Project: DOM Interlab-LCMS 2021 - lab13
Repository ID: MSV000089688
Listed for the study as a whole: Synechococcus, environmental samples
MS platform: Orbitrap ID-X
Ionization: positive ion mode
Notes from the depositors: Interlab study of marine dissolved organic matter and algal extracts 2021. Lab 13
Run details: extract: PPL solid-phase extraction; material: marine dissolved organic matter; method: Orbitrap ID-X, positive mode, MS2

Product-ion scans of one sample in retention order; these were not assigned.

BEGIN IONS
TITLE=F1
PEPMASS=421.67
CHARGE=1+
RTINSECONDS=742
421.67 999
421.71 351
215.34 65
121.22 45
109.21 43
133.23 40
173.54 39
381.58 37
95.18 37
93.16 35
123.24 35
373.57 34
345.55 34
117.17 32
END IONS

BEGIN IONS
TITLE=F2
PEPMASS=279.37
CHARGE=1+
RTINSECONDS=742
279.37 999
219.27 398
149.17 220
173.54 70
57.13 48
279.51 21
95.18 20
201.25 18
220.28 13
279.42 11
279.45 10
173.22 9
END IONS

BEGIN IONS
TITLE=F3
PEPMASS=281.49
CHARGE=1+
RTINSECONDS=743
263.46 999
249.43 408
281.49 285
81.15 257
281.43 230
235.44 222
203.38 201
119.20 179
133.23 149
95.18 140
137.23 138
105.17 128
249.40 118
57.13 117
END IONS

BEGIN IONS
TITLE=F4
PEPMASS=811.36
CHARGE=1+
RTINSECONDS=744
133.22 999
811.36 891
89.15 657
291.52 601
795.32 504
173.54 469
247.45 446
87.13 307
794.32 262
177.29 233
121.18 217
292.53 197
165.25 174
117.21 171
END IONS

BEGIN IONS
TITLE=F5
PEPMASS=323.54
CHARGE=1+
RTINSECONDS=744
291.48 999
263.46 619
235.40 434
292.49 135
217.41 91
173.54 89
264.47 77
151.22 69
69.14 62
81.15 62
207.34 57
109.21 57
121.22 56
147.26 56
END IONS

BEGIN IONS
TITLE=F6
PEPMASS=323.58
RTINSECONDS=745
291.48 999
263.46 503
235.40 486
292.49 177
69.14 105
109.21 104
236.41 97
95.18 93
264.47 92
147.26 79
235.44 70
121.22 67
107.19 66
173.54 65
END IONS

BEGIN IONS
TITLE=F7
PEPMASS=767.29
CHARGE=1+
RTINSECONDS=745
767.29 999
133.22 726
291.52 534
89.15 457
750.25 438
247.45 365
173.54 259
177.29 244
751.25 233
87.13 176
335.59 119
292.52 114
131.20 108
147.23 95
END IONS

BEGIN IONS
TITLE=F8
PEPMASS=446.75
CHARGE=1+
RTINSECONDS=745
365.59 999
397.65 602
411.66 248
173.54 247
227.35 244
347.60 233
153.24 225
181.27 209
213.32 208
167.27 196
446.67 196
269.44 189
111.19 187
366.60 173
END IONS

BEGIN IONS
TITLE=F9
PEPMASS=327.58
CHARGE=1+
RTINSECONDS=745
277.49 999
295.52 592
327.71 282
95.18 188
81.15 184
327.58 175
259.46 166
69.14 159
249.47 154
309.55 137
109.21 133
278.50 132
107.19 113
313.55 111
END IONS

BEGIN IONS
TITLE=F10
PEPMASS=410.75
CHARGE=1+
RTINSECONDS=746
239.39 999
89.15 679
133.22 601
163.24 249
95.18 216
393.71 189
137.23 148
109.21 145
173.54 120
361.60 120
107.19 116
177.29 113
195.32 111
123.20 105
END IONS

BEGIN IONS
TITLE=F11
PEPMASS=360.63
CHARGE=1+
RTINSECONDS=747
297.50 999
279.47 635
311.53 295
209.40 212
298.50 178
261.44 145
251.45 144
280.48 98
95.18 71
121.22 64
312.53 62
81.15 61
113.17 58
283.51 57
END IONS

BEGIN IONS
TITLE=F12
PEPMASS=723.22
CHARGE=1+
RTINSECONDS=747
89.15 999
723.22 998
133.22 853
291.52 610
706.18 500
247.45 396
707.18 368
177.29 265
121.19 216
87.13 214
173.55 177
85.19 170
165.26 136
173.54 120
END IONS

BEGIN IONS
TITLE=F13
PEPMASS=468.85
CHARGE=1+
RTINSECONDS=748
283.46 999
89.15 655
133.22 475
177.29 158
284.46 136
451.81 73
468.85 60
239.39 57
195.32 55
95.18 40
71.16 34
121.22 26
468.74 25
134.22 24
END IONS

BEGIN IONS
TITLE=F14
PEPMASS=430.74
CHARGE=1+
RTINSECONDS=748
349.58 999
331.56 663
363.61 489
430.75 275
381.64 247
303.53 234
321.56 195
350.59 172
332.56 153
335.59 114
364.62 110
395.67 101
313.53 85
95.18 82
END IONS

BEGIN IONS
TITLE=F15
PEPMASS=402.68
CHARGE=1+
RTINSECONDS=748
335.55 999
303.50 528
371.61 393
335.59 338
353.58 287
275.47 270
95.18 264
285.47 225
321.52 218
173.54 205
109.21 201
141.23 198
336.56 191
317.56 190
END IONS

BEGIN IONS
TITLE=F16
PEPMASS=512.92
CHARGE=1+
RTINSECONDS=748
327.53 999
89.15 803
133.22 789
328.53 209
512.92 183
177.29 160
512.81 104
495.88 103
283.46 95
239.39 55
175.29 53
363.67 50
135.25 50
121.22 47
END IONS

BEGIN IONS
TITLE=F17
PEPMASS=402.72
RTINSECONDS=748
335.55 999
303.50 519
173.54 465
141.23 416
371.61 393
335.59 353
95.18 279
275.47 274
353.58 254
109.21 222
321.52 220
169.29 210
367.65 209
307.57 198
END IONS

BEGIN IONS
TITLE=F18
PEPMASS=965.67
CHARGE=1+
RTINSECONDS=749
173.54 999
117.21 170
173.55 143
175.31 95
659.16 89
591.09 82
920.23 81
874.34 81
450.43 80
194.24 70
154.50 68
216.52 66
162.99 63
152.60 58
END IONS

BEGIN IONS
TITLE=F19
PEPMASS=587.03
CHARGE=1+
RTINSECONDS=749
89.15 999
133.22 741
587.04 552
569.99 505
571.00 274
177.29 240
85.19 236
415.67 202
173.55 188
586.89 178
130.22 165
243.47 114
87.13 113
123.20 94
END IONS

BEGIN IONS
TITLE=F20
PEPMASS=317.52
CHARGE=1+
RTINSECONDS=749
279.37 999
89.15 591
151.25 520
278.49 197
219.27 159
71.16 155
233.38 141
85.19 105
287.49 100
95.18 89
133.22 89
121.22 87
109.21 83
301.51 65
END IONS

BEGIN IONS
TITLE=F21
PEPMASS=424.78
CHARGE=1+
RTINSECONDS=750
239.39 999
89.15 400
133.22 382
240.39 88
177.29 73
407.74 57
151.25 39
195.32 39
130.22 36
71.16 29
85.19 21
END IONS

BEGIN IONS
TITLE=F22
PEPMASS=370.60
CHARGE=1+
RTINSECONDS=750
370.60 999
328.55 270
95.18 106
215.39 85
303.53 80
173.54 79
109.21 77
329.53 75
81.15 63
370.80 63
149.17 55
370.75 48
329.56 46
325.65 42
END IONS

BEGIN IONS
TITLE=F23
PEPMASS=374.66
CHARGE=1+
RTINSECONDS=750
279.51 999
293.50 758
325.56 585
275.47 481
247.45 398
95.18 318
229.42 312
81.15 284
109.21 279
135.25 192
280.51 175
123.24 162
265.48 149
326.56 145
END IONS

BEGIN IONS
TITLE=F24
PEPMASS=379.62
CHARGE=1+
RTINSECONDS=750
379.62 999
195.32 469
89.15 194
133.22 122
151.25 34
379.66 28
177.29 27
71.16 27
85.19 18
363.67 17
95.18 16
379.56 14
173.55 14
173.54 14
END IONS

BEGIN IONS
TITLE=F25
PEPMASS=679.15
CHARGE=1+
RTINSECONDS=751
89.15 999
133.22 887
679.15 741
662.11 616
291.52 450
247.45 407
663.11 320
177.29 276
87.13 257
121.18 163
85.19 157
165.25 153
292.52 151
335.59 146
END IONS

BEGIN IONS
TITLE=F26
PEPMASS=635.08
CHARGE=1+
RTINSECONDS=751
635.08 999
89.15 809
133.22 782
618.04 725
291.52 540
247.45 352
619.04 303
177.29 285
121.18 185
87.13 170
165.25 160
85.19 152
491.77 142
147.23 119
END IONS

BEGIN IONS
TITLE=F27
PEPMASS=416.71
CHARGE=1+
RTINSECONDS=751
317.53 999
349.58 649
275.47 233
307.53 222
318.53 197
289.50 183
367.61 165
335.55 158
123.20 126
350.59 123
95.18 111
385.64 103
141.23 96
81.15 88
END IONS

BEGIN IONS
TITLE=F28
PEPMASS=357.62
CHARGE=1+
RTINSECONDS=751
81.15 999
95.18 807
279.51 746
109.21 629
247.45 523
229.42 487
275.47 419
123.24 369
67.12 360
293.50 328
135.25 320
309.55 308
121.22 277
133.23 262
END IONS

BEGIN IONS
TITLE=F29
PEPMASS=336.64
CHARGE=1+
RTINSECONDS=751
151.25 999
89.15 493
71.16 114
109.21 106
133.22 95
305.51 70
85.19 67
87.13 65
319.58 60
123.24 58
173.54 56
130.22 54
152.25 50
319.60 50
END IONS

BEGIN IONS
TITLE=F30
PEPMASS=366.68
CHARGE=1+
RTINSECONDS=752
195.32 999
89.15 697
133.22 384
349.64 219
366.60 152
71.16 133
85.19 95
196.32 91
317.53 84
173.54 82
151.25 80
177.29 79
109.21 74
121.22 74
END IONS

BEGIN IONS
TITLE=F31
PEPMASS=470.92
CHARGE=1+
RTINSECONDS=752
470.92 999
227.43 542
270.55 376
88.16 95
271.55 61
228.43 56
199.37 52
173.54 52
95.18 39
109.21 32
71.16 31
89.15 30
121.22 29
453.71 28
END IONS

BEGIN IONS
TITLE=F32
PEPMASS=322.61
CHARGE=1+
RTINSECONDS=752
151.25 999
89.15 652
71.16 183
85.19 137
133.22 116
291.48 97
305.57 56
173.54 49
107.18 40
152.25 38
109.21 37
263.46 37
81.15 33
130.22 30
END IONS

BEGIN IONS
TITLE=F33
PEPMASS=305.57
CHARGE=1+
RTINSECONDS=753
89.15 999
151.25 636
71.16 493
59.11 172
85.19 169
273.46 152
133.22 150
305.55 144
305.51 98
130.22 78
69.14 71
305.61 53
107.18 52
95.18 45
END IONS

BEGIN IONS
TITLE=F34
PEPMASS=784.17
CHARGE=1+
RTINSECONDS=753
173.54 999
784.19 407
401.83 98
305.39 95
365.45 95
719.58 95
273.12 94
385.26 91
484.73 90
468.92 88
273.35 87
634.91 86
156.93 85
223.16 80
END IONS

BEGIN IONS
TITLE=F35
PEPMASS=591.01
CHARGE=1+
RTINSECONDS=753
89.15 999
573.97 992
133.22 977
591.01 835
291.52 627
574.97 482
247.45 436
121.18 350
177.29 275
165.25 252
85.19 217
173.54 190
87.13 189
447.70 185
END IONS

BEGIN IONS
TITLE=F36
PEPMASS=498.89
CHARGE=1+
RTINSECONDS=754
89.15 999
133.22 635
481.85 586
498.98 385
173.54 263
327.52 211
177.29 208
482.85 190
283.46 175
71.16 153
498.78 150
498.89 136
270.55 135
85.19 132
END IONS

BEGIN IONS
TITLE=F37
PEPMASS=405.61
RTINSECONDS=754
405.61 999
405.66 832
405.70 202
365.59 195
95.18 169
109.21 101
121.22 94
133.23 87
123.20 85
135.25 80
93.16 76
145.24 68
173.55 64
111.19 64
END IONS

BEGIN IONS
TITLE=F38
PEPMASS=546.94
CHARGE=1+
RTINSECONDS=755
529.90 999
89.15 989
133.22 963
291.52 570
530.90 557
546.94 513
403.63 460
121.18 364
247.45 343
165.25 337
177.29 244
85.19 214
292.53 180
209.32 177
END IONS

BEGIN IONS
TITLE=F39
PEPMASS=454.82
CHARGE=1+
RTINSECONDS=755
89.15 999
437.78 817
133.22 653
283.46 333
85.19 207
71.16 196
177.29 191
438.79 190
239.39 173
173.54 171
163.24 166
243.47 117
257.43 104
454.82 81
END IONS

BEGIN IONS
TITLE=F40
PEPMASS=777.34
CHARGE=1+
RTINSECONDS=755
133.22 999
591.94 883
89.15 875
777.34 719
177.29 456
592.95 369
87.13 128
131.20 120
221.36 99
134.22 82
742.09 68
173.54 65
309.50 61
146.85 50
END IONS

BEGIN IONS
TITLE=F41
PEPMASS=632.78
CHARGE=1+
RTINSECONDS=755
415.45 999
359.38 988
223.28 905
355.42 848
285.29 789
357.40 732
371.47 578
416.45 472
431.49 421
173.54 385
114.19 352
345.32 341
299.36 328
301.34 310
END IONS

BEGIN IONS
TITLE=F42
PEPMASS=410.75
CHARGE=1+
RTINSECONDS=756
394.72 999
89.15 981
133.22 490
239.39 249
134.22 220
108.19 219
90.15 217
71.16 212
240.39 211
85.19 167
395.72 134
121.22 124
95.18 118
83.17 99
END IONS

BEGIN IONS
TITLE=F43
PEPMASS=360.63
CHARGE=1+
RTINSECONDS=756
297.50 999
279.47 303
311.53 214
223.43 201
298.50 170
251.45 162
111.15 150
95.18 80
261.44 69
121.22 60
81.15 50
280.48 48
109.21 48
312.53 43
END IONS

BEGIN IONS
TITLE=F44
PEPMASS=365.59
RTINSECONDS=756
365.59 999
89.15 699
349.64 694
195.32 408
133.22 312
71.16 151
85.19 144
365.63 96
177.29 81
151.25 61
333.57 42
243.47 41
107.18 40
173.55 38
END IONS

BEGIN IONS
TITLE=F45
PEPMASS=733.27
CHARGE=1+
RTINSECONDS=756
89.15 999
133.22 825
547.88 566
733.28 461
177.29 281
548.88 191
87.13 106
221.36 70
131.20 51
134.22 46
503.81 46
90.15 44
130.22 28
309.50 27
END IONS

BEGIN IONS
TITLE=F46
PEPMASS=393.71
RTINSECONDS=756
393.65 999
195.32 587
89.15 531
227.43 450
133.22 302
393.69 131
258.43 114
71.16 103
361.60 99
85.19 82
151.25 78
95.18 71
173.55 70
177.29 70
END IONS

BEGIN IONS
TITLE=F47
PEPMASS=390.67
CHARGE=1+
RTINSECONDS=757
257.43 999
89.15 425
69.14 244
109.21 237
133.22 190
95.18 175
285.49 172
204.33 166
83.17 163
149.17 161
135.25 158
97.20 156
203.33 148
133.23 144
END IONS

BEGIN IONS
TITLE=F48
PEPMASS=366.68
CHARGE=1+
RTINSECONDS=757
89.15 999
349.64 780
195.32 563
133.22 436
71.16 215
85.19 176
350.65 172
177.29 121
130.22 101
366.60 74
151.25 74
107.18 55
243.47 47
90.15 42
END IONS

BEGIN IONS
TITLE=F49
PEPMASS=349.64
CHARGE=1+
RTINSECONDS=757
89.15 999
133.22 380
195.32 309
349.58 279
71.16 219
85.19 200
349.64 121
151.25 120
317.53 80
177.29 73
289.50 70
107.18 58
227.43 55
173.54 50
END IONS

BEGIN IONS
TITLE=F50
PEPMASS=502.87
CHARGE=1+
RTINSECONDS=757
485.83 999
89.15 920
359.56 889
133.22 848
486.83 584
291.52 491
165.25 451
121.18 390
71.16 292
247.45 286
177.29 265
502.87 255
209.32 223
85.19 213
END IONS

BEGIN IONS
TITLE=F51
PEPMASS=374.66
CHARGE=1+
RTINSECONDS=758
279.51 999
325.56 473
293.50 464
311.53 448
95.18 410
247.45 392
275.47 378
229.42 334
81.15 326
109.21 266
123.24 203
67.12 198
265.48 185
280.51 174
END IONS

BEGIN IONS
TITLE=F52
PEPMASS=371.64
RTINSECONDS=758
371.65 999
109.21 248
323.58 214
81.15 207
95.18 193
173.54 160
371.59 150
123.24 147
135.25 109
121.22 97
69.14 95
133.23 86
228.36 84
293.54 83
END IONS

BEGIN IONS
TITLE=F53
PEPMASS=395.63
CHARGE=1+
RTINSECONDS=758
395.63 999
395.67 135
195.32 57
363.61 43
89.15 42
345.59 40
109.21 38
95.18 36
319.58 36
196.32 34
137.23 31
123.20 30
81.15 30
133.23 30
END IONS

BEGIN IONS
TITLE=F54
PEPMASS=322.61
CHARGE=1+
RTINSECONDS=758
89.15 999
151.25 939
305.57 448
133.22 283
71.16 247
85.19 230
130.22 96
291.48 64
291.52 63
306.58 59
107.18 57
210.39 38
95.18 34
193.31 31
END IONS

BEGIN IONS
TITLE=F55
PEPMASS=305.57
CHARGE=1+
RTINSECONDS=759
89.15 999
151.25 403
71.16 309
85.19 221
133.22 191
173.54 65
107.18 42
130.22 40
305.51 34
305.55 34
73.14 25
90.15 25
305.57 24
83.17 23
END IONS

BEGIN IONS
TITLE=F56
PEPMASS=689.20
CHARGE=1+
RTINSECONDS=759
89.15 999
133.22 807
504.81 513
503.81 248
177.29 224
134.22 212
90.15 126
505.81 124
178.29 95
87.13 92
131.20 49
221.36 49
173.54 47
673.17 38
END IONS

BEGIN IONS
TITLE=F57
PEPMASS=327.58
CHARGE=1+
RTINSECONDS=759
277.49 999
249.47 216
327.58 208
278.50 136
231.44 73
104.17 72
295.52 62
95.18 55
109.21 53
69.14 50
259.46 49
81.15 48
121.22 47
179.32 45
END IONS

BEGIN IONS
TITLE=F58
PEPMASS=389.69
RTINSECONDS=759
189.30 999
349.58 659
111.19 550
359.60 513
143.21 505
129.22 442
157.24 427
175.27 391
203.33 352
69.14 351
245.42 350
83.17 321
125.18 282
231.39 266
END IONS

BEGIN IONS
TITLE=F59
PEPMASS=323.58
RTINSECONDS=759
193.31 999
291.48 199
291.52 168
89.15 153
194.32 117
151.25 94
71.16 82
81.15 80
109.21 74
323.58 73
121.22 73
95.18 72
323.54 67
135.25 57
END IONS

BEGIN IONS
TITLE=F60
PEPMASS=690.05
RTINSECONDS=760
89.15 999
133.22 916
690.21 552
504.81 522
503.81 327
177.29 302
173.54 250
134.22 213
505.81 169
90.15 126
87.13 120
130.22 98
690.03 94
178.29 76
END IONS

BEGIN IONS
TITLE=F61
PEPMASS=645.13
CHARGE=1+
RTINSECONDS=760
459.74 999
89.15 966
133.22 958
645.13 520
177.29 274
460.74 199
130.22 83
87.13 68
173.54 61
415.67 55
134.22 50
221.36 50
131.20 48
90.15 44
END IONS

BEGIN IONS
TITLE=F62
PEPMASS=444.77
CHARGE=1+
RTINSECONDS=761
377.64 999
345.58 873
363.61 727
317.56 620
395.67 507
176.21 316
144.21 315
409.70 270
349.62 260
378.65 232
327.56 229
95.18 222
109.21 210
335.59 189
END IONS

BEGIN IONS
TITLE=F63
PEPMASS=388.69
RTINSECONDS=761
339.59 999
293.54 724
187.32 507
95.18 500
123.24 484
109.21 402
81.15 386
307.53 381
289.50 350
321.56 308
201.35 296
279.51 280
83.17 273
340.59 230
END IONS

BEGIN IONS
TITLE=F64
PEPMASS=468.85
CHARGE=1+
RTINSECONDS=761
283.46 999
89.15 692
133.22 460
177.29 155
284.46 112
239.39 99
451.81 97
130.22 85
173.54 75
117.17 61
195.32 52
121.22 47
109.21 40
468.85 39
END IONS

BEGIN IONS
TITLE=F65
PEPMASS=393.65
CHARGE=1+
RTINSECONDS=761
393.65 999
195.32 237
393.69 135
89.15 116
173.54 74
133.22 51
393.59 44
95.18 39
121.22 37
109.21 37
361.60 35
81.15 32
361.63 31
377.70 27
END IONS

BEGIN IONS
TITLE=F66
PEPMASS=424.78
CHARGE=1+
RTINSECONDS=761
239.39 999
89.15 577
133.22 458
407.74 117
177.29 84
195.32 79
163.24 78
240.39 67
109.21 61
151.25 60
424.70 56
95.18 56
121.22 45
71.16 43
END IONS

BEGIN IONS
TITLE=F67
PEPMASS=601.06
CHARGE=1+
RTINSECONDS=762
89.15 999
415.67 970
133.22 899
601.06 390
177.29 272
416.67 233
130.22 99
221.36 66
87.13 60
134.22 59
371.60 51
173.54 45
90.15 37
131.20 35
END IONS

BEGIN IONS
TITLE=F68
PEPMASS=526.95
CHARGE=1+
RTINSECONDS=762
327.53 999
133.22 768
89.15 716
328.53 250
177.29 170
526.95 162
173.54 118
509.91 102
526.81 72
526.85 71
173.55 66
239.39 58
87.13 58
95.18 55
END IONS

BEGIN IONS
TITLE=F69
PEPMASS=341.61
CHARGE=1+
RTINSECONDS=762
69.14 999
291.52 892
263.50 800
155.26 716
97.20 635
83.17 441
109.21 376
95.18 340
111.23 330
327.58 318
179.32 310
137.23 309
281.53 250
121.22 241
END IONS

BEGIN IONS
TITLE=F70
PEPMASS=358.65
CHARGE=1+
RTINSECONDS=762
327.58 999
263.50 996
309.55 961
69.14 949
291.52 941
155.26 934
97.20 780
83.17 476
95.18 450
281.53 444
109.21 420
179.32 393
341.61 353
137.23 351
END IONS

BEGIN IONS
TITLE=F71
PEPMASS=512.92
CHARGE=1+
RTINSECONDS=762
327.53 999
89.15 716
133.22 691
328.53 182
177.29 178
512.92 134
513.01 78
283.46 55
134.22 43
512.81 43
495.88 38
221.36 38
239.39 33
130.22 29
END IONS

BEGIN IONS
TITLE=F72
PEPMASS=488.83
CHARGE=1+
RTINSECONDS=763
155.30 999
453.76 945
137.27 785
95.18 619
471.79 514
81.15 413
454.77 398
183.32 381
71.12 376
121.22 374
109.21 364
135.25 317
440.68 299
251.40 261
END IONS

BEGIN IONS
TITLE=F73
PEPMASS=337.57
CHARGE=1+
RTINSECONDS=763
305.51 999
277.49 536
249.43 426
306.52 142
278.50 66
109.21 64
319.58 61
337.61 57
95.18 53
231.44 50
151.22 50
337.57 50
121.22 45
249.47 44
END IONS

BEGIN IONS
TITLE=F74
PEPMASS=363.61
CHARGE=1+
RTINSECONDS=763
363.61 999
89.15 244
195.32 138
133.22 115
345.59 72
331.56 69
151.25 68
109.21 67
363.44 66
173.54 65
173.55 59
213.40 54
95.18 53
69.14 52
END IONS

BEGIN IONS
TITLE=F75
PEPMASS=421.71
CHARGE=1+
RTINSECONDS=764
421.71 999
421.67 467
109.21 71
89.15 61
95.18 54
121.22 50
389.65 46
81.15 45
195.29 44
224.39 41
133.23 39
195.32 39
69.14 39
123.24 37
END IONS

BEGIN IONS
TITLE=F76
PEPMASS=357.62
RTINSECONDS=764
293.50 999
311.53 747
223.43 269
275.47 250
95.18 221
327.58 220
309.55 218
265.48 204
294.51 203
69.14 168
312.53 165
81.15 149
121.22 148
291.52 148
END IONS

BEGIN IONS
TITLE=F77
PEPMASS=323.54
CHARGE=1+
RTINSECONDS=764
291.48 999
165.25 577
291.52 352
193.31 286
109.21 247
107.19 222
323.58 212
81.15 198
95.18 172
263.46 165
93.16 146
67.12 134
125.22 132
245.43 129
END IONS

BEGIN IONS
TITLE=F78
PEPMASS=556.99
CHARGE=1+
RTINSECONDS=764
89.15 999
133.22 781
372.60 745
371.60 507
134.22 238
177.29 236
373.60 205
90.15 201
357.42 108
178.29 102
130.22 90
173.55 78
355.42 61
356.42 59
END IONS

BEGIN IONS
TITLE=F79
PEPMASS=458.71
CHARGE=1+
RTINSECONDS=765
440.68 999
236.29 778
458.71 305
441.68 280
222.26 264
109.21 177
409.70 155
95.18 145
377.64 142
191.37 127
380.60 121
205.40 116
149.28 115
331.59 113
END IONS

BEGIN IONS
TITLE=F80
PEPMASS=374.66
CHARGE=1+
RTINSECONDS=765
311.53 999
293.50 872
325.56 318
312.53 211
275.47 195
265.48 194
294.51 161
223.43 154
326.56 77
95.18 74
297.54 65
121.22 58
81.15 58
247.45 50
END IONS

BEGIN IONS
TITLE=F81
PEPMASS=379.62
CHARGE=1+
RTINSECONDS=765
379.62 999
195.32 264
89.15 133
133.22 77
95.18 57
379.66 57
347.60 49
363.67 41
173.54 40
173.55 29
69.14 29
109.21 29
151.25 27
123.24 25
END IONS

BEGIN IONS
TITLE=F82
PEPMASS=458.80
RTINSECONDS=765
440.68 999
236.29 967
377.64 628
441.68 471
409.70 446
222.26 405
109.21 393
331.59 359
95.18 312
458.71 296
391.67 296
359.61 238
191.37 210
149.28 206
END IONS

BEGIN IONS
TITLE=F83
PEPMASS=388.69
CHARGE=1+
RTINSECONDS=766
111.15 999
143.21 917
161.24 718
115.19 635
129.18 549
359.60 290
101.16 276
129.22 244
213.40 224
143.25 202
181.34 198
309.54 195
341.60 193
163.31 190
END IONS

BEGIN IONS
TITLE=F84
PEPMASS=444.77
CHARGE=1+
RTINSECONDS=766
345.58 999
377.64 914
363.61 705
395.67 554
317.56 493
349.62 330
335.59 324
367.65 274
413.70 237
409.70 215
346.59 206
109.21 189
378.65 183
95.18 172
END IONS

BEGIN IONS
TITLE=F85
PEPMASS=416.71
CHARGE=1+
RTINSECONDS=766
349.58 999
317.53 557
367.61 358
385.64 352
95.18 260
289.50 249
109.21 245
349.62 225
299.50 186
416.66 178
335.55 178
350.59 176
375.62 168
121.22 155
END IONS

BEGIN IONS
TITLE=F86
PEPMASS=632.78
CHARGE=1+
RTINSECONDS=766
359.38 999
355.42 598
223.28 547
371.47 481
357.40 458
415.45 363
285.29 341
299.36 302
114.19 293
360.39 278
173.54 245
356.42 193
358.40 177
368.36 171
END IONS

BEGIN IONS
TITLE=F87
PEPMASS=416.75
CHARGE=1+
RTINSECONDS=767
349.58 999
367.61 478
317.53 478
109.21 441
349.62 408
95.18 388
289.50 386
227.35 343
399.65 339
107.19 337
173.54 296
331.59 277
121.22 277
177.27 268
END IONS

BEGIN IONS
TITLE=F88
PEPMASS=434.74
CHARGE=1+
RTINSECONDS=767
171.31 999
199.33 811
229.37 688
243.40 508
157.28 420
434.73 400
299.52 223
109.21 214
143.21 144
123.24 108
172.31 103
121.22 102
89.15 91
95.18 91
END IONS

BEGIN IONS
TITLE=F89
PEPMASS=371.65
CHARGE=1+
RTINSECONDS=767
95.18 999
307.53 800
293.54 787
109.21 691
289.50 613
81.15 582
371.80 529
261.48 359
123.24 358
121.22 349
323.58 339
67.12 331
135.25 290
371.59 288
END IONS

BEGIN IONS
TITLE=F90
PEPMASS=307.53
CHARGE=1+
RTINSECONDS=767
307.53 999
275.47 619
81.15 434
95.18 389
289.50 335
67.12 316
93.16 270
247.45 254
307.57 237
109.21 232
107.19 202
121.22 199
69.14 186
83.17 185
END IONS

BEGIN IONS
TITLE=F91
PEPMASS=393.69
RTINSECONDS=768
393.65 999
195.32 150
89.15 65
133.22 40
393.69 38
377.70 29
173.54 20
71.16 15
202.32 14
85.19 13
201.31 12
109.21 11
361.60 10
END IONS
